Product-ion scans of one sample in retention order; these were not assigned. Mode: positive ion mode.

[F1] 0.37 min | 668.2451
MZ = 85.0285, ab = 13; MZ = 86.0964, ab = 4; MZ = 97.0284, ab = 7; MZ = 119.0492, ab = 6; MZ = 123.0440, ab = 11; MZ = 127.0388, ab = 8
MZ = 136.0757, ab = 64; MZ = 137.0791, ab = 6; MZ = 145.0495, ab = 12; MZ = 147.0440, ab = 9; MZ = 165.0547, ab = 64; MZ = 166.0582, ab = 8
MZ = 182.0812, ab = 100; MZ = 183.0849, ab = 11; MZ = 308.1123, ab = 5; MZ = 326.1229, ab = 8

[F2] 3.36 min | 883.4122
MZ = 72.0810, ab = 14; MZ = 137.0596, ab = 22; MZ = 169.0971, ab = 5; MZ = 201.0542, ab = 16; MZ = 250.1431, ab = 12; MZ = 256.0599, ab = 13
MZ = 267.1691, ab = 5; MZ = 291.0644, ab = 16; MZ = 298.1058, ab = 15; MZ = 315.1327, ab = 12; MZ = 323.0907, ab = 100; MZ = 324.0941, ab = 17
MZ = 422.1589, ab = 14; MZ = 439.1859, ab = 20; MZ = 440.1881, ab = 4; MZ = 617.2493, ab = 12; MZ = 618.2519, ab = 5

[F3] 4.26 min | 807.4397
MZ = 86.0964, ab = 5; MZ = 180.1017, ab = 100; MZ = 181.1047, ab = 9; MZ = 303.1691, ab = 30; MZ = 343.1646, ab = 6; MZ = 344.1724, ab = 15
MZ = 465.2498, ab = 5; MZ = 593.3367, ab = 10

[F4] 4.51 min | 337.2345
MZ = 54.0308, ab = 1; MZ = 56.0647, ab = 1; MZ = 58.0652, ab = 1; MZ = 67.0544, ab = 2; MZ = 69.0701, ab = 3; MZ = 77.0236, ab = 1
MZ = 81.0697, ab = 3; MZ = 84.0802, ab = 2; MZ = 91.9258, ab = 2; MZ = 95.0852, ab = 3; MZ = 105.0697, ab = 2; MZ = 107.0488, ab = 2
MZ = 107.0848, ab = 2; MZ = 119.0852, ab = 3; MZ = 121.1007, ab = 2; MZ = 135.1170, ab = 2; MZ = 137.0965, ab = 2; MZ = 213.1621, ab = 2
MZ = 232.9276, ab = 2; MZ = 281.1846, ab = 2; MZ = 319.2421, ab = 2; MZ = 337.2333, ab = 100

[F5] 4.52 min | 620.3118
MZ = 85.0285, ab = 19; MZ = 123.0439, ab = 14; MZ = 140.0683, ab = 10; MZ = 230.0422, ab = 100; MZ = 231.0459, ab = 5; MZ = 333.2429, ab = 5
MZ = 494.3473, ab = 41; MZ = 495.3503, ab = 18; MZ = 620.3159, ab = 24

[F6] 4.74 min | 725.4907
MZ = 70.0654, ab = 7; MZ = 334.2063, ab = 5; MZ = 335.2187, ab = 100; MZ = 336.2222, ab = 17; MZ = 413.2660, ab = 17

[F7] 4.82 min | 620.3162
MZ = 230.0422, ab = 100; MZ = 231.0458, ab = 8; MZ = 413.2665, ab = 14; MZ = 620.3183, ab = 21

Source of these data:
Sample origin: Mus musculus
Instrument: Q Exactive
Run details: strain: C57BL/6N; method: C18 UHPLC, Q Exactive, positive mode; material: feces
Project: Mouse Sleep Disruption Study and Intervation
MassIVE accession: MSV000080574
